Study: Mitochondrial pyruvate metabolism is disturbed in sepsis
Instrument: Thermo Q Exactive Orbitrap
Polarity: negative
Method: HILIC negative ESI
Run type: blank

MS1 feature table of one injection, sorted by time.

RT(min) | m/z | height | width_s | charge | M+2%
27.57 | 274.165 | 3.2e5 | 17 | - | -
27.58 | 453.369 | 7.3e6 | 29 | - | -
27.58 | 381.274 | 6.8e6 | 13 | 1 | -
27.58 | 206.155 | 5.5e5 | 20 | - | -
27.58 | 536.407 | 4.9e5 | 14 | - | -
27.58 | 372.249 | 3.6e5 | 13 | - | -
27.58 | 396.238 | 3.5e5 | 68 | - | -
27.58 | 296.222 | 3.2e5 | 13 | - | -
27.58 | 354.282 | 3.1e5 | 12 | - | -
27.58 | 420.322 | 3.1e5 | 11 | - | -
27.59 | 309.253 | 5.4e6 | 15 | 1 | -
27.59 | 250.144 | 4.0e6 | 17 | - | -
27.59 | 345.229 | 3.3e6 | 14 | 1 | -
27.59 | 348.216 | 1.9e6 | 16 | 1 | -
27.59 | 397.270 | 1.0e6 | 63 | - | -
27.59 | 287.222 | 9.1e5 | 18 | - | -
27.59 | 321.253 | 8.2e5 | 20 | - | -
27.59 | 455.312 | 4.9e5 | 34 | - | -
27.59 | 134.025 | 3.5e5 | 13 | - | -
27.59 | 235.082 | 3.2e5 | 5 | - | -
27.59 | 133.014 | 3.1e5 | 26 | - | -
27.60 | 312.180 | 4.6e5 | 64 | - | -
27.60 | 229.180 | 3.3e5 | 8 | - | -
27.61 | 335.232 | 3.4e5 | 37 | - | -
27.62 | 193.123 | 2.5e6 | 17 | 1 | -
27.62 | 365.279 | 1.2e6 | 24 | 1 | -
27.62 | 243.196 | 4.6e5 | 12 | - | -
27.62 | 295.209 | 3.4e5 | 12 | - | -
27.62 | 469.364 | 3.3e5 | 9 | - | -
27.62 | 114.020 | 3.1e5 | 5 | - | -
27.63 | 251.147 | 5.6e5 | 17 | - | -
27.63 | 201.077 | 3.3e5 | 3 | - | -
27.63 | 401.256 | 3.1e5 | 10 | - | -
27.64 | 347.226 | 9.0e5 | 15 | - | -
27.65 | 344.261 | 5.2e5 | 20 | - | -
27.65 | 609.521 | 3.8e5 | 10 | - | -
27.65 | 242.212 | 3.8e5 | 10 | - | -
27.66 | 592.470 | 7.8e5 | 10 | 1 | -
27.66 | 421.270 | 6.6e5 | 36 | - | -
27.66 | 357.310 | 6.3e5 | 33 | - | -
27.66 | 293.186 | 3.8e5 | 37 | - | -
27.66 | 481.328 | 3.5e5 | 12 | - | -
27.66 | 413.337 | 3.4e5 | 5 | - | -
27.67 | 395.262 | 5.1e5 | 15 | - | -
27.67 | 223.133 | 4.1e5 | 14 | - | -
27.67 | 265.180 | 3.8e5 | 13 | - | -
27.67 | 438.341 | 3.8e5 | 14 | - | -
27.68 | 256.191 | 5.1e5 | 32 | - | -
27.68 | 614.482 | 3.5e5 | 11 | - | -
27.69 | 408.308 | 1.3e6 | 16 | - | -
27.70 | 394.259 | 2.1e6 | 16 | - | -
27.70 | 437.338 | 1.4e6 | 19 | - | -
27.70 | 364.208 | 1.3e6 | 14 | - | -
27.70 | 636.568 | 4.3e5 | 9 | - | -
27.70 | 353.198 | 3.7e5 | 9 | - | -
27.70 | 332.185 | 3.5e5 | 18 | - | -
27.70 | 684.345 | 3.2e5 | 9 | - | -
27.71 | 294.206 | 1.8e6 | 20 | - | -
27.71 | 316.248 | 1.4e6 | 15 | - | -
27.71 | 565.423 | 5.2e5 | 11 | - | -
27.71 | 186.150 | 3.9e5 | 21 | - | -
27.71 | 165.056 | 3.7e5 | 6 | - | -
27.71 | 481.347 | 3.7e5 | 11 | - | -
27.72 | 226.181 | 7.4e5 | 36 | - | -
27.72 | 401.301 | 3.9e5 | 42 | - | -
27.73 | 253.199 | 5.5e5 | 13 | - | -
27.73 | 482.396 | 4.8e5 | 17 | - | -
27.73 | 307.201 | 4.5e5 | 13 | - | -
27.73 | 436.309 | 4.2e5 | 12 | - | -
27.73 | 579.511 | 3.3e5 | 7 | - | -
27.74 | 312.217 | 9.5e6 | 18 | 1 | -
27.74 | 422.293 | 5.1e5 | 14 | - | -
27.74 | 310.212 | 3.4e5 | 8 | - | -
27.74 | 213.169 | 3.3e5 | 13 | - | -
27.75 | 172.134 | 1.7e6 | 15 | - | -
27.75 | 253.180 | 3.5e5 | 32 | - | -
27.75 | 102.056 | 3.2e5 | 18 | - | -
27.76 | 272.222 | 1.5e6 | 16 | - | -
27.78 | 252.196 | 3.1e6 | 16 | - | -
27.78 | 192.139 | 2.1e6 | 19 | - | -
27.78 | 277.143 | 9.7e5 | 14 | - | -
27.78 | 366.227 | 6.8e5 | 132 | - | -
27.78 | 345.237 | 4.6e5 | 19 | - | -
27.78 | 277.191 | 3.2e5 | 19 | - | -
27.78 | 302.196 | 3.1e5 | 22 | - | -
27.79 | 339.235 | 9.5e5 | 16 | - | -
27.79 | 356.262 | 4.8e5 | 42 | - | -
27.79 | 248.201 | 4.2e5 | 22 | - | -
27.79 | 332.221 | 3.3e5 | 30 | - | -
27.80 | 295.238 | 9.3e5 | 26 | - | -
27.80 | 253.092 | 3.2e5 | 21 | - | -
27.81 | 532.376 | 4.7e5 | 16 | - | -
27.81 | 156.067 | 3.2e5 | 24 | - | -
27.81 | 203.056 | 3.2e5 | 22 | - | -
27.82 | 288.217 | 6.9e5 | 20 | - | -
27.82 | 408.238 | 4.9e5 | 18 | - | -
27.82 | 193.142 | 3.3e5 | 7 | - | -
27.82 | 267.179 | 3.3e5 | 13 | - | -
27.83 | 337.248 | 1.7e6 | 22 | - | -
27.83 | 256.227 | 1.1e6 | 22 | - | -
